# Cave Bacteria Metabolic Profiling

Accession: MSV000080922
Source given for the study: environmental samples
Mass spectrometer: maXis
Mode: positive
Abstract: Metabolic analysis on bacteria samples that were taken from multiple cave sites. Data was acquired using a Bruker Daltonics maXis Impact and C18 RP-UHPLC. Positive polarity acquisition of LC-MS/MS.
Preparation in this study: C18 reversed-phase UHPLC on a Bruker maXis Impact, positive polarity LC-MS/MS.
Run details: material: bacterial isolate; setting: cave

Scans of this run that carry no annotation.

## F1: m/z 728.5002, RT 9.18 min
#,m/z,Int.
1,117.0910,7
2,195.1470,5
3,233.1758,7
4,447.2986,7
5,506.3371,5
6,585.4859,5
7,589.5195,18
8,590.5292,6
9,683.4587,6
10,728.4991,100

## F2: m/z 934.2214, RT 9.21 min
#,m/z,Int.
1,169.0976,57
2,262.1031,68
3,376.2221,57
4,537.8174,71
5,587.3461,62
6,593.2570,100
7,622.8693,78
8,623.3795,61
9,679.4135,80
10,932.5709,64

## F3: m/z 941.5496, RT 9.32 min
#,m/z,Int.
1,537.8136,100
2,538.3162,40
3,587.3445,52
4,588.3561,39
5,615.2368,80
6,622.8721,48
7,623.3712,75
8,728.3212,60
9,735.9514,42
10,736.4570,45

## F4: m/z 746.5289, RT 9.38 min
#,m/z,Int.
1,117.0909,100
2,157.1221,44
3,175.1346,99
4,313.1965,55
5,389.2520,56
6,447.2972,79
7,505.3354,51
8,563.3759,68
9,621.4192,56
10,685.4801,69

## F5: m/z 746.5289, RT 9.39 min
#,m/z,Int.
1,117.0905,59
2,157.1029,50
3,157.1207,41
4,175.1341,62
5,233.1748,42
6,313.1996,37
7,389.2529,61
8,447.2962,100
9,505.3381,66
10,563.3792,38

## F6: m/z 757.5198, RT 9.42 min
#,m/z,Int.
1,117.0905,10
2,331.2073,3
3,389.2539,4
4,447.2953,5
5,505.3360,4
6,621.4294,4
7,700.4798,3
8,737.5112,5
9,755.4494,4
10,757.5176,100

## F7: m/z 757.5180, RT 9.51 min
#,m/z,Int.
1,207.9967,11
2,321.2419,17
3,365.1409,12
4,373.2324,10
5,389.2529,15
6,391.2834,13
7,519.3587,11
8,737.5121,11
9,755.4601,25
10,757.5160,100

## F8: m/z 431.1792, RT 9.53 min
#,m/z,Int.
1,107.0500,5
2,149.1349,5
3,179.0016,5
4,209.1508,4
5,265.1820,13
6,266.1813,5
7,415.1421,6
8,416.1623,6
9,429.3176,4
10,431.1791,100

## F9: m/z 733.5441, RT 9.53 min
#,m/z,Int.
1,108.0875,9
2,117.0912,6
3,233.1758,7
4,351.2495,7
5,505.3350,7
6,563.3762,6
7,589.5222,11
8,590.5222,10
9,592.5336,7
10,733.5447,100

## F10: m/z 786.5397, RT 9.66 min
#,m/z,Int.
1,117.0923,3
2,186.1232,5
3,331.2084,3
4,389.2515,3
5,447.2939,5
6,505.3385,3
7,563.3801,4
8,679.4574,3
9,737.5012,4
10,786.5408,100

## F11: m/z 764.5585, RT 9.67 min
#,m/z,Int.
1,87.0434,37
2,99.0798,27
3,108.0859,100
4,117.0911,88
5,137.1078,24
6,157.1236,34
7,175.1339,70
8,204.1553,29
9,233.1754,44
10,291.2166,30

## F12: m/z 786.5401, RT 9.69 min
#,m/z,Int.
1,115.0757,5
2,157.1007,4
3,186.1224,5
4,233.1740,3
5,389.2522,6
6,447.2910,5
7,563.3715,4
8,621.4169,5
9,679.4615,3
10,786.5410,100

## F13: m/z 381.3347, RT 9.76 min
#,m/z,Int.
1,95.0871,5
2,97.1038,5
3,168.0415,4
4,189.1600,7
5,229.1345,5
6,273.1459,5
7,303.2995,4
8,338.3441,8
9,343.2240,6
10,381.3335,100

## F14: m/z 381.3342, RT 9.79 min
#,m/z,Int.
1,114.0982,14
2,121.1014,16
3,141.0766,14
4,147.0793,12
5,163.1534,13
6,185.0562,12
7,214.2552,12
8,321.3116,14
9,335.2140,16
10,381.3351,100

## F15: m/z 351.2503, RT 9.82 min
#,m/z,Int.
1,87.0461,38
2,119.0892,35
3,144.1433,44
4,159.1161,34
5,164.0838,35
6,181.9487,35
7,233.0777,31
8,284.2944,100
9,293.8457,34
10,305.2505,35

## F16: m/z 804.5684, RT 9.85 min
#,m/z,Int.
1,115.0764,37
2,117.0912,100
3,175.1332,59
4,389.2518,52
5,447.2921,67
6,448.2941,42
7,505.3341,79
8,563.3766,62
9,621.4171,43
10,737.5013,42

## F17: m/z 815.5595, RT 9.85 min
#,m/z,Int.
1,117.0920,6
2,157.1221,6
3,175.1319,4
4,255.1582,4
5,313.2002,4
6,389.2488,7
7,563.3770,5
8,621.4203,4
9,679.4593,5
10,815.5616,100

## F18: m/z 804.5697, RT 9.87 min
#,m/z,Int.
1,117.0909,100
2,157.1216,55
3,175.1323,85
4,389.2516,86
5,447.2919,91
6,505.3340,83
7,563.3737,87
8,621.4172,62
9,679.4607,61
10,737.5066,55

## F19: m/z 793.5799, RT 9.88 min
#,m/z,Int.
1,87.0437,32
2,99.0810,32
3,108.0868,91
4,115.0760,54
5,117.0914,100
6,157.1234,41
7,175.1319,83
8,204.1502,30
9,291.2209,36
10,309.2278,26

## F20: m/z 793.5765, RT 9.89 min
#,m/z,Int.
1,79.0659,22
2,87.0442,24
3,99.0800,26
4,101.0573,22
5,108.0867,63
6,115.0760,28
7,117.0909,100
8,175.1332,81
9,195.1435,22
10,233.1758,34

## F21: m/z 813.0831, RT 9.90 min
#,m/z,Int.
1,115.0749,40
2,117.0924,28
3,186.1232,49
4,233.1736,34
5,389.2512,32
6,447.2892,100
7,505.3335,57
8,621.4202,29
9,679.4556,34
10,737.4982,28

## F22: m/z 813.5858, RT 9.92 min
#,m/z,Int.
1,99.0803,51
2,115.0753,53
3,117.0916,85
4,175.1347,62
5,186.1240,75
6,389.2528,80
7,447.2919,100
8,505.3340,76
9,563.3719,66
10,621.4169,51

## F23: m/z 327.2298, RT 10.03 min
#,m/z,Int.
1,77.0401,7
2,97.0704,7
3,102.0945,8
4,168.0542,7
5,215.8929,9
6,247.2401,9
7,256.2660,8
8,257.2663,10
9,325.2120,14
10,327.2295,100

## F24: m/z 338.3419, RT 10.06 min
#,m/z,Int.
1,109.0980,19
2,111.0811,32
3,111.1158,20
4,114.0908,22
5,115.0973,16
6,128.1082,18
7,212.2087,16
8,284.2955,29
9,298.3136,20
10,338.3431,100

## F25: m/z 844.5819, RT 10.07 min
#,m/z,Int.
1,186.1244,6
2,215.1438,9
3,233.1725,6
4,244.1649,5
5,371.2372,5
6,679.4518,7
7,680.4658,5
8,737.5065,7
9,795.5452,7
10,844.5812,100

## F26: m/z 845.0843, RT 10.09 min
#,m/z,Int.
1,157.1050,3
2,175.1321,4
3,233.1771,4
4,389.2512,5
5,447.2904,3
6,563.3787,5
7,679.4604,3
8,795.5408,5
9,843.5809,6
10,845.0828,100

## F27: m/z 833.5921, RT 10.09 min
#,m/z,Int.
1,117.0910,76
2,175.1324,68
3,233.1742,57
4,389.2493,86
5,447.2934,100
6,505.3354,58
7,563.3768,69
8,621.4206,52
9,737.4978,74
10,795.5404,52

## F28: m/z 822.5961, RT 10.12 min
#,m/z,Int.
1,99.0814,29
2,108.0850,100
3,115.0755,58
4,117.0909,60
5,118.0950,26
6,137.1061,50
7,157.1214,61
8,175.1329,65
9,215.1634,24
10,233.1746,79

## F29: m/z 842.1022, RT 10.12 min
#,m/z,Int.
1,115.0765,65
2,175.1329,67
3,186.1235,83
4,215.1472,59
5,389.2489,80
6,505.3385,79
7,563.3783,63
8,621.4185,100
9,679.4583,67
10,737.4977,66

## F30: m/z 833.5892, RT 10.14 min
#,m/z,Int.
1,115.0755,52
2,117.0911,100
3,175.1325,77
4,233.1750,45
5,389.2511,74
6,447.2922,79
7,505.3335,79
8,563.3766,58
9,621.4161,84
10,679.4578,73

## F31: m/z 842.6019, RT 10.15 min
#,m/z,Int.
1,117.0914,93
2,175.1328,87
3,186.1245,78
4,389.2497,72
5,447.2931,89
6,505.3343,82
7,563.3746,78
8,621.4218,82
9,679.4583,100
10,737.5036,73

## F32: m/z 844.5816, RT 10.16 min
#,m/z,Int.
1,157.1041,4
2,215.1450,3
3,389.2508,4
4,447.2924,3
5,505.3341,4
6,563.3774,3
7,621.4155,4
8,679.4587,4
9,737.5034,2
10,844.5815,100

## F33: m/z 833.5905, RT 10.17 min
#,m/z,Int.
1,117.0911,88
2,186.1247,74
3,233.1751,58
4,389.2506,78
5,447.2921,100
6,505.3339,90
7,563.3774,51
8,621.4173,74
9,679.4577,76
10,737.5014,58

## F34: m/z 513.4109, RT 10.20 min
#,m/z,Int.
1,102.0916,7
2,161.0954,4
3,168.9003,4
4,256.2626,7
5,283.2612,8
6,311.2943,4
7,466.4164,4
8,469.3814,6
9,511.4086,13
10,513.4119,100

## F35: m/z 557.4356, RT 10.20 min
#,m/z,Int.
1,87.0442,8
2,88.0504,9
3,148.0449,7
4,341.2379,8
5,352.3537,7
6,389.2460,7
7,394.1542,7
8,447.2944,9
9,513.4722,8
10,557.4403,100

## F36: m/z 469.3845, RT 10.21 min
#,m/z,Int.
1,98.9813,4
2,118.0934,4
3,138.0985,4
4,270.1542,4
5,299.1885,4
6,302.1389,5
7,303.1244,4
8,460.9077,4
9,467.3201,4
10,469.3856,100

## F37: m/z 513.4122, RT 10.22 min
#,m/z,Int.
1,107.0827,4
2,124.0885,5
3,256.2646,7
4,283.2630,7
5,318.7896,5
6,343.2213,6
7,344.1816,4
8,344.2259,6
9,470.3239,5
10,513.4114,100

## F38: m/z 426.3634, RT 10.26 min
#,m/z,Int.
1,97.0292,15
2,101.9639,14
3,148.0063,16
4,161.1459,17
5,163.0998,14
6,173.0302,14
7,173.1322,20
8,214.0253,14
9,384.3345,16
10,426.3631,100

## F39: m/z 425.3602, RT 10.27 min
#,m/z,Int.
1,96.9587,5
2,122.0970,5
3,132.0096,5
4,140.9748,6
5,165.1548,5
6,171.0020,8
7,200.1200,5
8,359.2148,5
9,423.3157,7
10,425.3590,100

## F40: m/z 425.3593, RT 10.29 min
#,m/z,Int.
1,143.0046,5
2,151.1446,4
3,174.9902,7
4,324.3268,5
5,342.2297,5
6,366.2409,4
7,422.3122,4
8,423.2678,6
9,423.3139,6
10,425.3605,100

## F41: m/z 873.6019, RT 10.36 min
#,m/z,Int.
1,117.0889,7
2,175.1318,5
3,313.1956,3
4,389.2512,4
5,447.2905,4
6,505.3332,5
7,621.4161,6
8,679.4601,5
9,737.5027,4
10,873.6022,100

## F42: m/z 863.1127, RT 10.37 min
#,m/z,Int.
1,117.0907,100
2,175.1316,59
3,233.1741,40
4,389.2504,61
5,447.2932,48
6,505.3298,50
7,563.3738,36
8,621.4180,38
9,679.4625,33
10,737.4999,29

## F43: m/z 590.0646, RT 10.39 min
#,m/z,Int.
1,117.0910,13
2,175.1334,17
3,380.2417,18
4,447.2852,20
5,496.3211,14
6,505.3275,18
7,525.3557,14
8,563.3710,15
9,587.4114,19
10,590.0661,100

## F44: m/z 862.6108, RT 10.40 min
#,m/z,Int.
1,117.0908,70
2,175.1327,49
3,389.2528,75
4,447.2926,100
5,505.3337,77
6,563.3756,70
7,621.4180,82
8,679.4578,50
9,737.4992,54
10,795.5391,48

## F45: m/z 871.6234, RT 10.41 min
#,m/z,Int.
1,117.0911,66
2,175.1320,97
3,186.1215,58
4,215.1467,52
5,233.1746,56
6,389.2487,49
7,447.2910,69
8,505.3337,100
9,563.3712,55
10,621.4160,61

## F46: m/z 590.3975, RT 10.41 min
#,m/z,Int.
1,351.2176,15
2,351.7343,20
3,380.2511,15
4,389.2520,15
5,410.2691,15
6,429.2827,14
7,438.7884,22
8,447.2895,20
9,587.4120,37
10,590.3988,100

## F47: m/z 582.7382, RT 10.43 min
#,m/z,Int.
1,233.1770,27
2,380.2472,44
3,409.2656,42
4,438.2862,35
5,447.2928,100
6,467.3043,38
7,496.3327,28
8,563.3763,32
9,579.3542,37
10,580.3554,27

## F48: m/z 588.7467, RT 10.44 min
#,m/z,Int.
1,98.0677,47
2,117.0910,51
3,215.1520,48
4,233.2018,47
5,371.2503,50
6,380.2456,55
7,389.2522,100
8,447.2944,66
9,487.3153,54
10,553.5933,50

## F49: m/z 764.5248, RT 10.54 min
#,m/z,Int.
1,248.1624,13
2,380.2400,19
3,438.2826,16
4,438.7906,15
5,467.8104,13
6,496.3262,14
7,525.3540,13
8,583.3842,16
9,612.4117,14
10,764.5244,100

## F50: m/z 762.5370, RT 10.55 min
#,m/z,Int.
1,186.1250,73
2,247.8288,65
3,389.2534,72
4,409.2634,96
5,438.7852,99
6,447.2953,86
7,574.3831,78
8,679.4595,70
9,737.4984,100
10,738.4917,66

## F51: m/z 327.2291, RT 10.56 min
#,m/z,Int.
1,102.0942,5
2,164.9962,4
3,180.0842,4
4,215.8875,12
5,222.8670,5
6,230.8600,4
7,233.9017,6
8,258.8798,6
9,325.2104,13
10,327.2284,100

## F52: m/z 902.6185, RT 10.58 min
#,m/z,Int.
1,117.0916,8
2,186.1235,10
3,313.2026,6
4,389.2611,10
5,563.3640,8
6,621.4164,7
7,736.5021,5
8,737.4938,11
9,873.6150,5
10,902.6215,100

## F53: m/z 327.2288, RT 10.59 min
#,m/z,Int.
1,105.0742,6
2,115.9629,8
3,202.8680,7
4,215.8884,10
5,228.8968,6
6,234.9015,6
7,238.8765,6
8,240.8736,8
9,325.2134,14
10,327.2289,100

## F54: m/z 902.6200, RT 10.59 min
#,m/z,Int.
1,99.0800,7
2,175.1333,6
3,186.1236,7
4,302.7122,6
5,313.1969,7
6,505.3361,7
7,563.3735,5
8,621.4135,10
9,737.4980,8
10,902.6190,100

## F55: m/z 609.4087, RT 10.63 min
#,m/z,Int.
1,313.1998,17
2,331.2110,13
3,380.2447,17
4,380.7429,13
5,389.2522,14
6,438.7918,14
7,447.2913,25
8,467.2961,20
9,503.3122,14
10,609.4095,100

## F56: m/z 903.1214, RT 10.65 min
#,m/z,Int.
1,117.0897,6
2,175.1311,3
3,244.1676,4
4,447.2948,5
5,505.3315,3
6,563.3777,5
7,621.4216,5
8,737.5012,5
9,901.6121,5
10,903.1232,100

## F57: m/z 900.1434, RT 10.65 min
#,m/z,Int.
1,115.0756,45
2,117.0917,54
3,186.1239,46
4,389.2513,43
5,447.2896,100
6,505.3307,52
7,563.3771,43
8,621.4129,64
9,679.4578,77
10,737.5008,46

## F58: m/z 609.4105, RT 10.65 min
#,m/z,Int.
1,255.0546,6
2,331.2002,6
3,351.2234,13
4,371.2396,7
5,380.2472,15
6,389.2481,9
7,445.2764,7
8,447.2874,15
9,505.3368,11
10,609.4076,100

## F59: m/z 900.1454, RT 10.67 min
#,m/z,Int.
1,117.0898,67
2,175.1346,59
3,186.1221,75
4,233.1758,69
5,447.2914,65
6,505.3344,59
7,563.3721,69
8,621.4200,100
9,679.4569,78
10,738.5005,56

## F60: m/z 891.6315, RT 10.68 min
#,m/z,Int.
1,117.0907,100
2,175.1314,78
3,186.1231,60
4,313.1988,57
5,389.2522,86
6,447.2934,90
7,563.3757,99
8,621.4163,81
9,679.4585,74
10,737.5015,58

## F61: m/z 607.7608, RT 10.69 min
#,m/z,Int.
1,117.0905,100
2,313.1949,49
3,327.2270,64
4,380.2440,62
5,380.7472,44
6,381.2463,38
7,389.2487,49
8,409.7673,50
9,447.2919,38
10,505.3312,85

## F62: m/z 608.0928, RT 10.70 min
#,m/z,Int.
1,117.0903,69
2,215.1411,59
3,327.2276,71
4,389.2530,76
5,409.2665,68
6,447.2904,81
7,496.3300,54
8,505.3371,100
9,563.3782,44
10,575.8834,46

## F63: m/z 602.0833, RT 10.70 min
#,m/z,Int.
1,117.0924,94
2,233.1734,98
3,351.2257,92
4,380.2404,84
5,389.2534,80
6,438.2829,96
7,447.2912,100
8,466.7979,92
9,496.8289,77
10,505.3365,82

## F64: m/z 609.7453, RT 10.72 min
#,m/z,Int.
1,117.0906,6
2,197.1160,5
3,380.2485,5
4,389.2506,9
5,447.2912,8
6,467.3068,4
7,505.3279,11
8,525.8366,4
9,563.3711,6
10,609.7435,100

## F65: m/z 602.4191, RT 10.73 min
#,m/z,Int.
1,117.0933,66
2,313.1950,61
3,327.2270,79
4,371.2346,78
5,380.2422,72
6,389.2513,100
7,429.2805,61
8,438.7821,58
9,496.3189,56
10,505.3353,75

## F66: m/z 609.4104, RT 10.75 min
#,m/z,Int.
1,117.0888,6
2,380.7429,5
3,389.2495,7
4,438.2831,5
5,447.2914,7
6,467.3071,6
7,467.8048,4
8,505.3299,7
9,583.3914,4
10,609.4096,100

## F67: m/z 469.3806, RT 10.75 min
#,m/z,Int.
1,132.1076,4
2,166.0882,4
3,173.9907,6
4,227.0532,4
5,287.1720,11
6,288.1774,7
7,304.0485,4
8,339.1740,5
9,466.5414,4
10,469.3835,100

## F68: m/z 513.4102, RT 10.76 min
#,m/z,Int.
1,104.9731,7
2,228.2294,6
3,256.2621,20
4,257.2614,7
5,283.2638,11
6,287.1666,11
7,344.2178,7
8,443.1536,8
9,470.3836,7
10,513.4118,100

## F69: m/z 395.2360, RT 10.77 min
#,m/z,Int.
1,118.9696,78
2,145.0137,58
3,167.0425,61
4,170.9948,100
5,181.0491,53
6,184.9835,66
7,189.0065,85
8,199.0293,75
9,206.1154,60
10,269.1113,59

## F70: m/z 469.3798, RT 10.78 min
#,m/z,Int.
1,131.0086,5
2,183.0464,4
3,183.1862,4
4,274.0324,4
5,275.1029,4
6,303.0855,4
7,318.1663,4
8,345.0332,4
9,433.4365,5
10,469.3840,100

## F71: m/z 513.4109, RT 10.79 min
#,m/z,Int.
1,90.9782,6
2,104.9722,7
3,214.0189,7
4,233.0769,5
5,256.2664,9
6,287.1711,11
7,345.1966,7
8,469.3772,16
9,470.3801,7
10,513.4123,100

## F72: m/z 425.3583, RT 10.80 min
#,m/z,Int.
1,148.9918,5
2,157.0124,6
3,170.9928,7
4,177.0039,6
5,181.0524,6
6,185.0094,13
7,215.0350,7
8,341.1959,5
9,361.2006,6
10,425.3575,100

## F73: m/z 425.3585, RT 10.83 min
#,m/z,Int.
1,84.0473,8
2,116.9713,8
3,131.0018,9
4,132.9962,9
5,167.0352,9
6,173.0104,16
7,174.9905,18
8,189.0043,10
9,201.0189,9
10,425.3575,100

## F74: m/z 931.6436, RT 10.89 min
#,m/z,Int.
1,157.1022,7
2,175.1278,11
3,177.1191,8
4,233.1750,7
5,389.2512,5
6,447.2936,8
7,621.4078,7
8,679.4524,6
9,854.5736,7
10,931.6395,100

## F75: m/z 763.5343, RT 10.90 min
#,m/z,Int.
1,101.0723,47
2,117.0906,28
3,186.1205,40
4,438.7960,28
5,467.3065,29
6,496.3332,52
7,505.3391,33
8,679.4558,28
9,717.5222,45
10,763.5293,100

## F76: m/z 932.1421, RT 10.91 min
#,m/z,Int.
1,215.1468,4
2,387.2338,4
3,389.2481,5
4,447.2862,6
5,563.3706,5
6,621.4238,5
7,679.4575,4
8,737.4944,4
9,930.6317,14
10,932.1429,100

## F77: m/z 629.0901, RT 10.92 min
#,m/z,Int.
1,313.1981,9
2,327.2275,14
3,373.2342,9
4,409.7679,10
5,438.2807,9
6,447.2859,10
7,505.3280,11
8,586.4431,9
9,621.4052,10
10,629.0910,100

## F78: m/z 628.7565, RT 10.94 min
#,m/z,Int.
1,389.2467,11
2,418.2505,7
3,438.2858,7
4,447.2871,7
5,474.3095,13
6,505.3332,7
7,525.3531,8
8,530.3687,14
9,621.4205,8
10,628.7553,100

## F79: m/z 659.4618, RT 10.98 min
#,m/z,Int.
1,95.0866,20
2,164.0089,16
3,211.1438,17
4,327.2195,18
5,373.2336,22
6,521.4540,46
7,522.4548,26
8,551.3353,22
9,657.5049,16
10,659.4606,100

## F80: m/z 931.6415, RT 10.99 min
#,m/z,Int.
1,117.0901,4
2,186.1238,3
3,389.2496,3
4,447.2903,4
5,505.3312,3
6,563.3696,4
7,621.4077,5
8,737.5000,6
9,795.5415,3
10,931.6417,100

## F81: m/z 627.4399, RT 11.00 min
#,m/z,Int.
1,175.1323,70
2,351.2228,68
3,380.2451,92
4,389.2505,57
5,409.2654,65
6,438.2822,61
7,438.7893,61
8,447.2912,100
9,563.3726,59
10,621.4106,73

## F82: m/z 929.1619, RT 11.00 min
#,m/z,Int.
1,117.0900,81
2,175.1323,56
3,186.1231,77
4,233.1732,56
5,235.1591,52
6,563.3770,50
7,621.4164,100
8,679.4562,70
9,795.5308,56
10,853.5820,63

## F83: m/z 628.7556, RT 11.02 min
#,m/z,Int.
1,331.2071,6
2,380.2390,4
3,389.2520,4
4,409.2661,5
5,429.2810,3
6,447.2904,3
7,467.3067,5
8,496.3272,5
9,563.3712,6
10,628.7549,100

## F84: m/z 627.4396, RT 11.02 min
#,m/z,Int.
1,313.1995,44
2,351.2241,43
3,380.2412,97
4,389.2509,100
5,409.2649,53
6,438.2861,61
7,467.3029,58
8,505.3335,71
9,563.3815,61
10,621.4086,50

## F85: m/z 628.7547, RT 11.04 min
#,m/z,Int.
1,313.1956,5
2,331.2044,3
3,389.2503,5
4,409.2675,4
5,447.2900,7
6,467.3091,5
7,505.3304,7
8,563.3694,4
9,621.4100,5
10,628.7542,100

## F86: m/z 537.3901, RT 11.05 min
#,m/z,Int.
1,140.0480,10
2,188.1256,10
3,252.1602,10
4,256.2653,10
5,301.2118,10
6,313.1749,10
7,327.2304,10
8,353.2550,10
9,535.3188,45
10,537.3927,100

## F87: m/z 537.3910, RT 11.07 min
#,m/z,Int.
1,97.0796,7
2,243.1206,8
3,256.2684,20
4,283.2688,11
5,311.2927,11
6,327.2181,14
7,471.7923,8
8,535.3201,43
9,535.4355,9
10,537.3911,100

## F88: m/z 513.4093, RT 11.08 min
#,m/z,Int.
1,89.0074,6
2,101.0721,7
3,179.0260,6
4,256.2614,7
5,283.2618,6
6,287.1730,7
7,299.1959,6
8,318.7860,7
9,471.3764,7
10,513.4085,100

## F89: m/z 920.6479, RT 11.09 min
#,m/z,Int.
1,117.0892,92
2,157.1210,42
3,186.1212,43
4,233.1748,43
5,389.2541,40
6,447.2908,47
7,505.3293,100
8,621.4157,38
9,679.4518,72
10,737.4951,39

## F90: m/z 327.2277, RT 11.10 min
#,m/z,Int.
1,116.9721,10
2,118.9679,8
3,215.8909,10
4,217.8820,8
5,228.8901,7
6,231.8820,9
7,238.8810,7
8,261.8936,7
9,325.2097,18
10,327.2264,100

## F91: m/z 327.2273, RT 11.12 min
#,m/z,Int.
1,192.8717,10
2,210.8869,7
3,215.8894,17
4,220.8717,11
5,230.8790,6
6,233.8999,14
7,261.8933,8
8,263.8905,8
9,325.2139,21
10,327.2285,100

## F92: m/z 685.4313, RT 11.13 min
#,m/z,Int.
1,109.0970,7
2,164.0067,15
3,247.0197,6
4,360.7856,6
5,381.2871,7
6,401.2215,6
7,521.4617,8
8,561.3344,6
9,629.0886,8
10,685.4293,100

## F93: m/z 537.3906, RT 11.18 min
#,m/z,Int.
1,102.0898,6
2,195.1033,6
3,256.2621,8
4,311.2851,8
5,327.2262,9
6,338.7911,5
7,427.1472,8
8,453.7866,7
9,535.3190,37
10,537.3914,100

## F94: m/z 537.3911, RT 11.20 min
#,m/z,Int.
1,283.2635,4
2,284.2884,5
3,318.7924,5
4,323.2021,4
5,363.7896,5
6,401.1122,3
7,453.7882,5
8,535.3187,24
9,535.4044,4
10,537.3903,100

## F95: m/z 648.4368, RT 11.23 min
#,m/z,Int.
1,117.0890,12
2,351.2255,10
3,371.2379,13
4,389.2544,11
5,408.2535,8
6,447.2944,14
7,564.3703,8
8,645.4894,17
9,646.4916,9
10,648.4347,100

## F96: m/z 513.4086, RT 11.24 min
#,m/z,Int.
1,163.0759,4
2,172.1334,5
3,203.0284,4
4,256.2624,18
5,257.2663,5
6,283.2559,11
7,284.2618,7
8,327.2195,6
9,343.2227,7
10,513.4087,100

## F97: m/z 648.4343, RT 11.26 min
#,m/z,Int.
1,137.0685,7
2,215.1418,8
3,374.2344,7
4,380.2408,12
5,447.2879,8
6,448.2877,9
7,467.3102,14
8,645.4821,10
9,646.4912,8
10,648.4349,100

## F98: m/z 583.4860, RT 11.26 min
#,m/z,Int.
1,136.0263,4
2,158.9644,4
3,167.0878,4
4,191.0703,4
5,210.0755,4
6,283.2683,5
7,580.3583,5
8,581.2675,4
9,581.3619,4
10,583.4847,100

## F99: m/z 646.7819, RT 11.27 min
#,m/z,Int.
1,175.1322,71
2,197.1127,65
3,233.1745,84
4,389.2544,100
5,409.2629,76
6,409.7610,82
7,438.7889,63
8,448.3018,62
9,467.3107,90
10,503.3214,76

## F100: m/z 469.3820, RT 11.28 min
#,m/z,Int.
1,91.8634,5
2,158.0159,6
3,185.0111,6
4,213.0418,5
5,215.0717,5
6,217.0351,6
7,247.0659,5
8,337.1579,5
9,466.5373,6
10,469.3814,100
